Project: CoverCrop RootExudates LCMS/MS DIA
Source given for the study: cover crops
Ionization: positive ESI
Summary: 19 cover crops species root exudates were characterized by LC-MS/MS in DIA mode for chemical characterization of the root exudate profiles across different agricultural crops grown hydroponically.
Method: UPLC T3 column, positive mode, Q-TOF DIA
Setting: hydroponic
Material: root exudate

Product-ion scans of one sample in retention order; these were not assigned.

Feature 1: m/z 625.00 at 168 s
84.960 : 84
138.056 : 61
201.047 : 72
261.132 : 999
262.135 : 110
273.095 : 192
275.110 : 207
279.095 : 70
281.149 : 44
352.184 : 47

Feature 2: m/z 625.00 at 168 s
84.960 : 79
138.056 : 44
201.047 : 58
217.104 : 48
261.131 : 999
262.135 : 119
273.095 : 205
275.110 : 244
277.099 : 40
279.094 : 76

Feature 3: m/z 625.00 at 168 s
84.960 : 77
201.047 : 51
217.105 : 54
261.132 : 999
262.136 : 115
273.095 : 217
275.111 : 299
279.095 : 61

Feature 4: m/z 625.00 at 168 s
84.960 : 64
201.046 : 47
217.105 : 54
261.131 : 999
262.135 : 118
273.095 : 218
275.111 : 307
279.094 : 53

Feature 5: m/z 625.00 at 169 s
84.960 : 64
201.047 : 42
261.132 : 999
262.135 : 119
273.095 : 191
275.111 : 238
279.094 : 52

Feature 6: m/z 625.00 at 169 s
84.960 : 57
201.047 : 46
261.131 : 999
262.135 : 117
273.094 : 142
275.110 : 163
279.094 : 49

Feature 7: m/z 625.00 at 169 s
84.960 : 55
201.047 : 44
261.131 : 999
262.134 : 116
273.095 : 116
275.110 : 77
279.094 : 48

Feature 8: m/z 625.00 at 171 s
84.960 : 65
201.046 : 52
261.131 : 999
262.135 : 116
273.095 : 142
279.095 : 62
281.148 : 82
381.214 : 50
393.248 : 63
598.276 : 62

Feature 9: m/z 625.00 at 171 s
84.960 : 151
201.047 : 134
261.131 : 999
262.135 : 120
273.095 : 276
279.094 : 145
281.148 : 201
393.248 : 135
395.193 : 152
598.277 : 177

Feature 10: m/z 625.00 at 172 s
84.960 : 321
114.092 : 234
201.047 : 303
261.132 : 999
273.095 : 475
279.094 : 375
281.147 : 466
393.247 : 313
395.193 : 483
598.276 : 499

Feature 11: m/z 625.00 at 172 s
84.960 : 537
201.048 : 452
261.131 : 643
265.073 : 468
273.095 : 599
279.094 : 464
281.147 : 784
393.248 : 575
395.193 : 961
598.276 : 999

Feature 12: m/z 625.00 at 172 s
84.960 : 366
114.093 : 303
201.047 : 318
273.095 : 410
279.094 : 347
281.147 : 627
393.248 : 451
395.193 : 566
598.276 : 999
599.280 : 300

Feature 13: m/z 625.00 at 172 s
84.960 : 282
201.047 : 257
273.095 : 313
279.095 : 272
281.148 : 519
393.247 : 353
395.193 : 321
436.226 : 284
598.277 : 999
599.281 : 331

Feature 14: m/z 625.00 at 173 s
84.960 : 264
201.047 : 217
204.982 : 189
273.095 : 270
279.094 : 213
281.148 : 572
393.248 : 343
436.226 : 313
598.277 : 999
599.280 : 319

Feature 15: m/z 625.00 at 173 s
84.960 : 199
114.092 : 203
204.981 : 183
273.095 : 225
279.094 : 213
281.148 : 625
393.248 : 330
436.224 : 298
598.276 : 999
599.280 : 321

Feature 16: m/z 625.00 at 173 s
84.960 : 152
114.092 : 161
204.981 : 169
273.096 : 173
279.094 : 165
281.148 : 563
393.247 : 246
436.225 : 309
598.276 : 999
599.280 : 326

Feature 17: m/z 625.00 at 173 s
114.092 : 89
204.981 : 153
265.086 : 103
273.095 : 104
279.095 : 94
281.148 : 322
393.247 : 160
436.224 : 316
598.277 : 999
599.280 : 322

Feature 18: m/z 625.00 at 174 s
172.145 : 68
204.981 : 131
265.086 : 94
273.095 : 69
281.147 : 158
393.248 : 102
436.224 : 294
437.227 : 83
598.276 : 999
599.279 : 310

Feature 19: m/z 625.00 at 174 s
204.982 : 135
265.086 : 87
273.095 : 64
281.148 : 93
393.248 : 91
436.224 : 296
437.227 : 75
598.277 : 999
599.280 : 325
600.283 : 67

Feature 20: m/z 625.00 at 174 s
204.981 : 166
265.086 : 87
273.095 : 100
281.147 : 79
393.248 : 106
436.223 : 297
437.226 : 78
598.276 : 999
599.280 : 334
600.282 : 66

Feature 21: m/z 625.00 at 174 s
190.123 : 74
204.981 : 225
265.086 : 87
273.095 : 165
281.148 : 83
393.247 : 159
436.223 : 286
437.226 : 78
598.276 : 999
599.279 : 337

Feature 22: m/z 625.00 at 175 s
84.960 : 124
96.045 : 136
158.096 : 118
190.124 : 130
204.982 : 280
273.095 : 302
393.248 : 258
436.223 : 271
598.276 : 999
599.280 : 310

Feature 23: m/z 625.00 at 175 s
84.961 : 245
96.045 : 368
158.096 : 234
190.123 : 271
204.981 : 307
273.095 : 622
393.247 : 522
436.223 : 272
598.277 : 999
599.279 : 302

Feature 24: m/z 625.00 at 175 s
84.960 : 508
96.045 : 890
144.045 : 416
158.096 : 544
190.123 : 613
201.047 : 424
273.095 : 981
279.095 : 427
393.247 : 999
598.276 : 966

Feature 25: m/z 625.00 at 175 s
84.960 : 492
96.045 : 999
144.045 : 515
158.096 : 544
190.123 : 556
273.095 : 692
279.093 : 364
281.148 : 414
393.248 : 985
598.276 : 361

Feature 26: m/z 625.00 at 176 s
84.960 : 502
96.045 : 999
144.045 : 784
158.096 : 738
190.123 : 489
201.047 : 396
273.095 : 502
279.095 : 427
281.148 : 376
393.247 : 955

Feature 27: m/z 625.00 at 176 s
84.960 : 530
96.045 : 790
144.045 : 941
158.096 : 861
175.119 : 401
190.123 : 392
273.095 : 389
279.093 : 390
318.157 : 384
393.248 : 999

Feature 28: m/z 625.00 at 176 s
84.960 : 522
96.045 : 532
144.045 : 876
158.096 : 961
175.119 : 391
273.096 : 348
279.093 : 358
281.147 : 430
318.156 : 400
393.247 : 999

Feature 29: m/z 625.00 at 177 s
84.960 : 572
96.045 : 377
144.045 : 826
158.096 : 908
175.120 : 392
201.047 : 378
279.094 : 431
281.148 : 462
318.157 : 330
393.248 : 999

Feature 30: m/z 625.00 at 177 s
84.960 : 551
112.112 : 241
115.054 : 237
144.045 : 604
158.096 : 689
201.047 : 374
273.096 : 246
279.093 : 404
281.148 : 514
393.247 : 999
